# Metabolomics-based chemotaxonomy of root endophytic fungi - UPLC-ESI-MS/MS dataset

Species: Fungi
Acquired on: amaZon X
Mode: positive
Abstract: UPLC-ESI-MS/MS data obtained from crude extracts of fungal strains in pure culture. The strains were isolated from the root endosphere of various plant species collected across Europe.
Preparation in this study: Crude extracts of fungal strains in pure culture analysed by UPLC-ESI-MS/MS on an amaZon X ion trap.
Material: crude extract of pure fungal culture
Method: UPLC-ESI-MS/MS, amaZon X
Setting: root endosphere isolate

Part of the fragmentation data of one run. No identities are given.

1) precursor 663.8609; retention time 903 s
Mass,Rel. Int.
607.3349,999
551.2457,905
552.2392,319
495.1759,304
608.2838,278
496.1718,198

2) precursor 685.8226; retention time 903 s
Mass,Rel. Int.
668.3036,999
669.3535,489
669.1479,312
393.0530,301
269.2408,230
215.9282,227
667.6540,190
384.1461,180
666.3969,172
612.3030,157
196.0843,140
275.0837,111
354.7701,107
640.3284,67
364.9232,56

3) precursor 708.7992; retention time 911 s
Mass,Rel. Int.
663.3998,999
607.3557,400
664.3649,349
608.3162,254
551.2695,47
552.2811,41

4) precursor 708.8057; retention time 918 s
Mass,Rel. Int.
663.4260,999
607.3805,418
664.3703,310
608.3278,174
551.3396,51
552.2925,44

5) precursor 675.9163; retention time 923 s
Mass,Rel. Int.
336.0085,999
563.2313,938
350.0192,609
549.1968,497
541.2618,479
419.0574,283
656.3054,245
564.2699,232
217.9485,226
337.0019,197
657.3560,185
463.1584,172
449.0741,161
542.2819,142
655.5621,128
617.3831,104
550.1694,101
658.4891,99
393.0327,97
351.0142,90
263.0723,67
673.4269,63

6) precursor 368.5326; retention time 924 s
Mass,Rel. Int.
130.1028,999
312.2151,718
313.2040,174
256.0468,90
349.1155,66
154.0876,60
300.8973,56
296.3275,55
171.0532,53
268.8654,47
131.0531,45
220.9908,42
295.8392,36
204.9917,34
216.2094,30

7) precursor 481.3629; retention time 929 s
Mass,Rel. Int.
355.0492,999
356.0726,243
325.0842,156
453.1808,38

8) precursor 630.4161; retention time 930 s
Mass,Rel. Int.
529.0469,999
612.4695,970
610.4557,877
317.1877,525
530.0117,453
315.0387,303
348.1096,278
350.0779,274
613.3864,260
611.4052,258
573.2874,225
594.4684,165
351.1709,149
612.1509,147
415.0944,142
481.2197,139
313.1412,137
355.9146,125
595.4677,120
332.1797,120
465.4281,118
573.4424,115

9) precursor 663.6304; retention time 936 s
Mass,Rel. Int.
607.3121,999
551.2462,979
495.1783,313
552.2450,302
608.3018,259
549.2622,216
336.0540,205
496.1430,175
550.2669,89
449.1174,72
218.0567,42
337.0150,41

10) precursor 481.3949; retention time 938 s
Mass,Rel. Int.
355.0395,999
283.0131,463
356.0543,197
465.1924,193
325.0225,126
239.0564,93
404.1984,81
463.2705,73
453.1701,69
464.1723,69
462.1253,56
458.4598,48
449.2724,46
341.1704,44
454.0865,42
244.1370,41
463.0500,37
300.0846,35
459.1552,32
303.1781,32

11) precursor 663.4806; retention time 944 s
Mass,Rel. Int.
551.2301,999
607.3235,978
549.2474,651
336.0124,424
495.1100,339
608.3127,267
552.2253,261
449.1025,204
496.1346,169
550.2635,143
337.0556,72
354.0288,49
450.0888,42
447.1215,37
217.9962,30

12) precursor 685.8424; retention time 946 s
Mass,Rel. Int.
668.3417,999
669.4112,436
640.3215,396
667.6428,85
665.4365,70
641.2784,66
683.4531,61
368.0244,55
430.1210,52
405.0788,52
210.1486,43
412.1762,42
445.0728,33
666.4760,32
483.2137,30

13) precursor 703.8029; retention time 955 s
Mass,Rel. Int.
350.0132,999
577.2709,891
569.3110,691
418.9215,546
684.3621,496
701.4183,401
578.1849,381
232.0698,306
686.3132,300
350.9837,260
367.1296,230
477.1390,229
570.3713,216
503.3000,215
529.2686,201
419.9063,198
683.4575,195
685.4107,187
636.3969,177
379.1469,167
625.3501,161
635.2742,154

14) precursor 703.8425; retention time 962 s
Mass,Rel. Int.
569.3114,999
419.0180,897
570.3223,365
684.2958,353
683.4714,201
284.9171,182
262.9655,160
484.0843,131
684.5072,125
420.0193,121
263.1140,89
683.0282,68
578.1785,60
587.3345,57
321.9600,56
504.0536,55
321.0531,50
380.0530,48
350.0858,48
242.9593,46
685.6519,45
316.8166,44

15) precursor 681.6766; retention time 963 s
Mass,Rel. Int.
676.3699,999
561.2363,583
543.2683,523
663.3983,435
677.3422,367
562.2582,303
545.2898,223
664.3716,183
544.2399,174
258.9326,120
546.1709,115
678.3059,97
251.0332,95
411.1643,89
560.5770,82
199.0248,74
679.4622,72
278.9977,70
662.4203,67
661.4076,61
276.9327,56
566.2651,49

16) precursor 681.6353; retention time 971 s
Mass,Rel. Int.
663.3492,999
561.2347,885
545.2153,747
543.1722,694
543.4011,552
567.0909,526
679.3070,525
199.0342,451
661.4448,435
664.2886,425
411.1356,424
393.0533,375
647.1641,323
459.7560,316
250.8664,308
679.4344,289
566.2133,266
579.4202,259
662.2816,255
418.0534,253
565.2644,251
499.1884,249

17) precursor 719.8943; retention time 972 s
Mass,Rel. Int.
435.0498,999
672.3206,991
700.7332,743
699.4119,719
385.8660,601
281.2057,566
586.2094,551
503.0843,504
389.0010,489
673.3437,487
423.9280,475
599.3225,468
636.8456,466
650.0532,455
427.1781,449
573.4594,447
247.0721,443
657.5899,419
369.0934,399
423.2562,387
339.1183,379
476.7103,377

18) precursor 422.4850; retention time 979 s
Mass,Rel. Int.
336.1169,999
337.0791,253
134.0809,174
148.0493,117
350.0932,100
351.1657,89
322.0797,63
296.1531,47

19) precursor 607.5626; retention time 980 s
Mass,Rel. Int.
551.2344,999
495.1444,789
605.4745,353
496.1105,335
589.4384,318
587.4108,288
552.2025,260
590.1423,116
379.1507,97
588.3804,95
561.2764,76
269.1741,70
293.1697,67
463.1886,61
255.0815,54
590.5307,52
323.0435,50
327.0708,49
591.0811,49
577.4292,49
283.1077,49
256.1637,47

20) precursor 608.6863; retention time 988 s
Mass,Rel. Int.
605.4166,999
535.2107,796
551.2605,719
343.0500,695
592.4805,654
281.9908,630
589.6643,628
227.2817,623
590.6242,583
227.0162,581
589.1201,578
325.0218,568
255.1014,506
588.6780,500
293.0217,495
597.2410,491
587.5842,440
510.2410,419
323.9276,410
313.0217,408
299.0193,405
492.0845,396

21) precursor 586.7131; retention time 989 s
Mass,Rel. Int.
530.2499,999
474.1911,811
475.1879,361
531.2173,263

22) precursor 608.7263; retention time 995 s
Mass,Rel. Int.
590.3683,999
582.5843,634
588.2737,618
551.1393,571
564.2416,556
589.1783,546
487.2408,537
606.3062,535
477.0842,481
546.2111,467
342.8771,460
495.0239,456
464.1949,432
465.2413,403
451.0843,399
570.4218,348
588.5123,310
228.1157,300
437.0684,275
457.0841,270
266.8031,268
592.2731,266

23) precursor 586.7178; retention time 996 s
Mass,Rel. Int.
530.2675,999
474.1768,743
475.1818,295
531.2652,246

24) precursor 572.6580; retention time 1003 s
Mass,Rel. Int.
554.4282,999
555.3887,422
257.0965,234
371.0744,146
280.1060,137
275.0729,122
536.4257,101
258.0966,59
537.3506,46
245.1290,46
541.2463,41
394.1865,34
274.1111,31

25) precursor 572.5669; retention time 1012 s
Mass,Rel. Int.
371.0028,999
554.4012,974
493.2072,557
555.3765,364
275.0701,301
257.0953,262
553.1917,197
494.1917,178
280.1007,142
552.4765,82
274.0172,73
281.0955,71
537.4180,70
394.1423,60
553.9685,54
371.9210,53
372.1126,53
186.9861,51
177.0152,50
536.5939,49
493.9864,45
245.0461,43

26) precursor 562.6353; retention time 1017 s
Mass,Rel. Int.
284.1504,999
296.2335,395
285.1298,140
297.2062,114
542.3678,85
544.2593,74
543.3062,46
543.0062,42
269.1204,39

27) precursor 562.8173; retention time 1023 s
Mass,Rel. Int.
284.1809,999
296.1819,440
285.1798,205
297.1848,75
255.0734,50
269.2175,40
543.3634,36
542.2659,33
544.1895,30

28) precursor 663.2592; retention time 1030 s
Mass,Rel. Int.
551.2177,999
607.3170,896
549.2141,617
336.0057,551
495.1400,486
550.2459,195
449.0471,155
337.0463,137
496.1198,137
608.3087,121
552.2122,114
354.0203,109
218.0677,107
450.0937,47
405.1033,39
642.3668,36
617.5135,31

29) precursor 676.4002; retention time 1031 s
Mass,Rel. Int.
336.0487,999
563.2278,831
350.0226,449
549.2172,388
463.1246,269
281.1163,262
337.0013,172
564.2384,164
449.0988,138
217.9873,131
657.3989,126
351.0669,124
550.2124,100
631.4022,86
602.5966,77
354.0620,72
367.9787,70
565.2218,67
657.6285,54
617.2974,49
394.1636,46
659.4893,46

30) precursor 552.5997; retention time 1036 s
Mass,Rel. Int.
534.4988,999
296.2073,858
535.4680,357
314.2258,311
297.2039,198
256.1884,139
315.2516,91

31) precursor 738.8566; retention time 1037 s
Mass,Rel. Int.
558.4857,999
276.1656,475
576.4087,292
259.1438,238
559.4605,230
560.4517,205
577.4500,109
300.1459,101
277.1625,99
561.5323,69
718.6302,60
396.1595,37
294.1625,34
260.2404,33

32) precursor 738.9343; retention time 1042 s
Mass,Rel. Int.
558.4822,999
276.1527,494
576.4647,369
559.4860,279
560.4581,244
259.1599,227
277.1306,114
577.4349,101
300.1667,92
561.4451,86
396.1165,74
720.5280,41
721.5284,41
294.1213,41
719.5891,38
260.1059,38
718.6378,34
456.1956,30

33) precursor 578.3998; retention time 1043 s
Mass,Rel. Int.
560.5128,999
296.2102,687
558.4620,280
561.4940,270
314.1904,189
559.3976,120
276.1758,118
297.1339,76
259.1339,76
300.0648,71
297.3135,54
396.1626,40
341.9707,40
277.1167,38
282.2020,36

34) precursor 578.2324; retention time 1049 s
Mass,Rel. Int.
560.5057,999
296.2123,844
561.5256,545
558.4152,364
314.2383,212
259.1079,156
297.2153,135
559.4922,124
276.1396,116
300.1817,88
277.1386,69
396.1328,57
265.0879,47
315.1848,44
554.0858,40
546.1765,36
239.1130,33
338.1077,31

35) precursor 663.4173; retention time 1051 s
Mass,Rel. Int.
551.2150,999
607.3086,846
549.2151,493
495.1553,397
552.2119,332
336.0164,286
608.3049,200
496.1136,196
449.0790,118
550.1765,62
337.0257,42
581.2817,40
354.1273,40
551.8252,30

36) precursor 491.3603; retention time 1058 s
Mass,Rel. Int.
393.1435,999
323.0624,515
270.8762,437
173.0375,255
310.9326,253
213.0065,219
394.0918,191
324.0773,146
171.0309,122
215.0228,109
309.0803,86
267.0663,66
271.9059,64
473.4906,62
449.0977,56
174.9754,48
296.8845,41
435.0846,38
311.8721,37
164.9907,33
268.0089,32
420.9955,31

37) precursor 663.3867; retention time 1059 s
Mass,Rel. Int.
551.2279,999
607.2897,923
495.1312,421
552.2448,376
549.2285,366
496.1810,171
608.3030,144
335.9738,130
449.0940,84
550.2526,74
491.0846,36
640.1317,31
336.9997,31

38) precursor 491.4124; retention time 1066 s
Mass,Rel. Int.
393.1347,999
310.9050,238
323.0828,192
172.9419,171
394.1115,154
267.0306,134
213.0489,126
361.7330,119
469.3764,118
214.8061,116
270.8764,100
489.1153,81
173.1763,76
469.7170,71
236.9434,70
376.2404,67
159.0218,66
468.7734,57
187.0844,57
267.9591,56
147.0529,56
471.1932,54

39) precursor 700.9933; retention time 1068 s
Mass,Rel. Int.
682.6190,999
683.6234,313
664.6459,121
665.5468,100
621.2874,60
647.5250,51
603.2980,41
654.6340,36
658.4401,31
476.5463,31

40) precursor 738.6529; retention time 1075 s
Mass,Rel. Int.
276.1588,999
558.3141,948
538.3635,771
560.4598,687
559.3533,388
539.3251,377
558.6323,371
576.4296,360
259.0264,346
620.2722,279
679.4384,228
721.5571,223
294.1489,201
556.2938,198
300.1000,196
259.2386,195
480.4034,193
691.9924,193
690.9253,191
574.3065,188
540.7112,186
553.6155,186

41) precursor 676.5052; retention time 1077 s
Mass,Rel. Int.
335.9619,999
563.1832,879
350.0276,443
463.1966,245
462.9480,235
549.0608,207
336.9532,178
464.0807,165
350.9917,158
610.8228,157
576.9034,145
217.9588,122
651.8043,117
628.6471,113
466.0841,105
549.2551,105
528.9007,105
218.1025,105
654.3257,97
628.0241,92
660.6473,91
629.2415,90

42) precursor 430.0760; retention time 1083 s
Mass,Rel. Int.
309.9898,999
412.0668,732
402.2037,275
403.3183,272
310.9854,235
191.8210,206
402.4631,199
225.9785,171
383.9482,150
403.8020,149
410.1043,129
408.0507,127
394.0368,127
385.0181,124
407.0250,115
412.9321,110
313.1712,107
268.0539,101
391.7094,97
401.4870,93
397.9633,88
340.0842,85

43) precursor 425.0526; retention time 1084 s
Mass,Rel. Int.
309.9911,999
311.0186,305
402.0178,227
384.0751,122
407.1616,98
384.9964,84
405.0732,82
337.9907,81
283.0006,80
414.8034,76
401.7882,68
403.2405,60
217.0990,59
420.7814,50
222.9593,49
253.9264,48
379.0880,46
355.3068,46
239.9039,46
401.0365,45
225.9778,41
405.7497,41

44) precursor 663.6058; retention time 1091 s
Mass,Rel. Int.
551.2239,999
607.3464,849
608.3165,255
495.1013,246
552.2078,229
496.2005,189
647.4080,138
336.0214,130
549.1577,128
448.9817,44
550.2302,40
639.7095,35
337.0303,33
643.9862,33

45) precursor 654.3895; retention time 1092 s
Mass,Rel. Int.
553.6691,999
210.1138,858
541.3022,618
214.0590,442
527.1749,418
552.7883,331
196.0252,321
540.5851,319
228.1131,295
510.1888,283
470.8905,277
627.2720,268
575.2100,254
637.8847,253
635.2607,240
211.0214,227
441.1046,226
200.8033,224
640.1075,220
554.7978,210
229.9905,208
611.4904,202

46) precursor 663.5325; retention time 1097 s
Mass,Rel. Int.
607.3229,999
551.2435,840
552.2311,390
608.3375,283
495.1874,232
496.1138,211
549.2321,171
336.0510,167
647.3181,106
648.3926,62
635.4628,35
450.1164,32
551.8585,32

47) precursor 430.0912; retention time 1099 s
Mass,Rel. Int.
309.9540,999
412.0580,243
311.0272,195
383.9490,110
403.6925,110
413.1036,107
403.3317,106
384.7116,94
401.9803,84
402.9840,78
406.2030,78
307.9312,77
366.0240,75
411.2213,73
401.1005,62
291.9706,62
309.1673,57
358.0803,57
364.9759,56
404.2968,50
292.1998,50
410.1669,50

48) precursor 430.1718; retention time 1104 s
Mass,Rel. Int.
310.0063,999
311.0169,419
403.0392,401
384.0287,269
402.0550,232
412.9442,192
395.0308,158
254.0169,150
401.0074,128
411.7101,114
403.7855,112
405.1406,111
410.9507,109
341.0403,100
225.9400,90
407.8764,88
412.0113,86
338.1706,81
312.9766,81
402.4583,76
384.9713,74
365.9878,74

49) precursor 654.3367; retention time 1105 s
Mass,Rel. Int.
196.0378,999
552.6514,716
210.0795,564
420.9767,440
441.0223,393
553.5733,321
575.3992,275
635.8618,271
214.0585,254
213.8602,241
607.9865,239
197.0186,208
240.7409,207
485.1844,206
580.4827,192
341.0836,185
499.7403,184
572.6849,179
637.8967,175
638.1207,175
607.6044,172
605.8346,171

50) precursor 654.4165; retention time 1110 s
Mass,Rel. Int.
195.9883,999
210.0662,875
426.9347,457
214.0130,376
635.3716,374
571.8063,329
593.9922,296
200.0841,294
541.1741,228
553.6552,224
249.1154,220
473.8032,205
440.7816,199
585.8030,187
374.9911,187
608.5354,187
528.0865,180
554.7091,174
297.8342,171
607.0815,170
634.9907,165
427.9905,165

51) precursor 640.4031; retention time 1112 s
Mass,Rel. Int.
196.0706,999
563.1384,490
309.9352,471
616.8622,424
441.8347,378
213.9720,369
613.3356,277
239.9373,266
500.6782,260
433.1378,257
551.9594,242
398.8037,211
427.6780,206
629.3031,206
610.8051,203
617.8341,194
527.1787,187
540.6787,185
449.8345,180
621.6530,173
524.3680,166
598.2716,165

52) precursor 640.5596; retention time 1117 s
Mass,Rel. Int.
196.1030,999
213.9546,563
309.8787,469
605.0744,465
528.0866,431
322.0584,363
567.6480,350
398.7099,328
622.2692,305
427.0675,272
413.2656,248
616.0630,247
611.9467,228
538.9615,211
519.0332,206
311.0530,198
488.8655,198
637.9358,196
467.7721,193
468.8656,192
553.1799,169
612.2220,167

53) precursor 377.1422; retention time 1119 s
Mass,Rel. Int.
251.0931,999
159.0467,618
251.9496,404
183.0025,325
330.7405,308
248.9422,264
217.9904,253
170.9402,250
253.1378,233
374.1471,225
305.0735,220
294.1229,192
156.9562,185
279.1315,182
252.1041,182
119.0523,176
236.9596,167
358.1469,153
223.0842,151
377.1464,140
374.4370,132
309.0840,128

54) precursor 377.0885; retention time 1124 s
Mass,Rel. Int.
251.0173,999
159.0372,783
251.9968,751
171.0063,748
196.9588,639
292.9284,523
156.9915,470
296.2405,423
244.8036,421
331.8973,399
249.1092,379
194.9369,376
148.9905,372
158.0085,350
264.0848,335
249.9540,321
155.0220,320
259.8651,293
283.0219,274
224.9593,263
274.9903,248
226.0527,246

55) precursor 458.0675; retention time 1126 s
Mass,Rel. Int.
338.0600,999
432.5160,389
338.8638,380
434.3042,256
413.1443,248
239.9192,234
394.1007,231
430.1624,218
432.0841,202
396.8509,194
159.8969,175
435.1960,164
253.9307,160
411.9886,150
429.0982,149
437.1630,148
282.0172,133
322.0537,132
453.2784,131
341.1467,128
297.0464,125
335.9067,122

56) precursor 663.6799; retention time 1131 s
Mass,Rel. Int.
551.2103,999
607.2976,959
552.2303,387
495.1404,337
608.3163,197
496.1150,170
647.3536,88
549.1165,86
550.1544,67
333.9924,51
335.9629,47
549.3099,46
408.0154,45
606.8470,33
643.4281,33
617.0723,32
448.9963,32

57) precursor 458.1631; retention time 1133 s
Mass,Rel. Int.
337.9997,999
429.9092,590
431.7297,318
339.0406,312
366.0982,294
253.9711,225
411.9567,214
335.9755,187
443.9906,172
432.4242,168
406.8167,162
432.9293,160
337.7166,158
281.9135,152
451.1173,137
439.8992,130
394.8133,129
428.0975,94
267.9676,78
239.7804,72
413.1668,62
435.7097,62

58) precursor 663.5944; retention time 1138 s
Mass,Rel. Int.
607.3406,999
551.2180,862
552.1547,370
495.1742,325
496.1359,313
608.3007,152
549.2379,119
553.0057,95
644.0536,64
647.2935,53
335.9065,49
640.4282,48
647.4984,43
648.4290,36
542.7725,35
491.3528,31

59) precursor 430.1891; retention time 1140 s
Mass,Rel. Int.
309.9948,999
402.0587,393
412.0521,325
402.7108,241
385.2266,174
310.9282,160
239.9236,139
403.6852,134
413.1651,130
374.9630,119
149.0535,115
405.0007,99
313.0580,98
424.8175,89
384.0483,86
225.9104,81
404.8112,75
173.8894,61
409.9348,58
403.1350,57
374.6786,55
293.0219,54

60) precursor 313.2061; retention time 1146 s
Mass,Rel. Int.
109.0853,999
238.9629,734
257.1667,723
256.9019,460
296.1156,416
137.0368,399
149.0365,317
123.1623,275
152.9904,252
180.0534,189
283.7712,188
141.0616,166
177.0528,151
255.9586,123
131.1198,120
221.2090,115
159.9590,112
139.0132,95
143.0202,90
163.0843,89
224.9586,82
103.0417,80

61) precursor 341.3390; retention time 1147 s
Mass,Rel. Int.
285.1874,999
151.1118,460
136.9766,334
184.9291,309
109.0203,243
153.1156,238
159.0602,223
325.8654,197
323.3032,195
225.0750,168
123.0979,157
322.2404,140
111.0834,129
209.0840,122
186.9899,113
121.0532,95
107.0215,92
196.9901,83
286.1465,77
177.1469,66
165.1459,47
321.1772,35

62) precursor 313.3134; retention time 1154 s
Mass,Rel. Int.
109.0715,999
123.0290,573
151.0569,355
257.0477,306
255.1156,217
136.9768,214
149.0168,212
137.9591,207
157.0220,194
107.1468,190
296.7150,180
111.0747,180
238.9908,162
221.0978,159
296.1512,153
239.1821,121
102.1155,119
124.0204,101
257.1844,98
239.8586,93
165.1664,91
295.9282,87

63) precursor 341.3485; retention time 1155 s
Mass,Rel. Int.
111.1336,999
285.0413,926
249.0858,870
324.2499,859
318.2405,723
329.2104,717
137.1108,641
179.0844,625
109.0353,579
122.0530,508
121.0780,454
103.0008,440
249.2064,401
137.8280,390
321.8967,383
150.0216,381
265.0247,322
147.0869,277
280.0844,246
206.9893,207
246.0205,190
135.0204,177

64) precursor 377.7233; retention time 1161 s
Mass,Rel. Int.
170.9969,999
159.0169,687
253.0872,573
197.0211,555
251.1021,452
157.1400,424
309.0456,340
185.0621,253
267.0024,233
245.1466,214
211.0856,200
170.0220,182
295.1438,165
158.1142,161
253.9906,155
198.9588,139
361.2093,132
243.0217,120
182.9591,108
336.9592,100
154.8967,98
251.9410,94

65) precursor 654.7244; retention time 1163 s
Mass,Rel. Int.
195.9630,999
441.1049,351
527.1238,305
214.0728,285
210.0691,280
630.9905,257
228.0269,240
634.9908,143
541.2181,123
542.4086,121
607.7953,108
499.0535,103
213.8393,99
325.8027,81
245.7719,73
215.0530,71
426.8032,66
606.7196,52
648.8995,51
553.6777,50
526.6462,38
355.7703,33
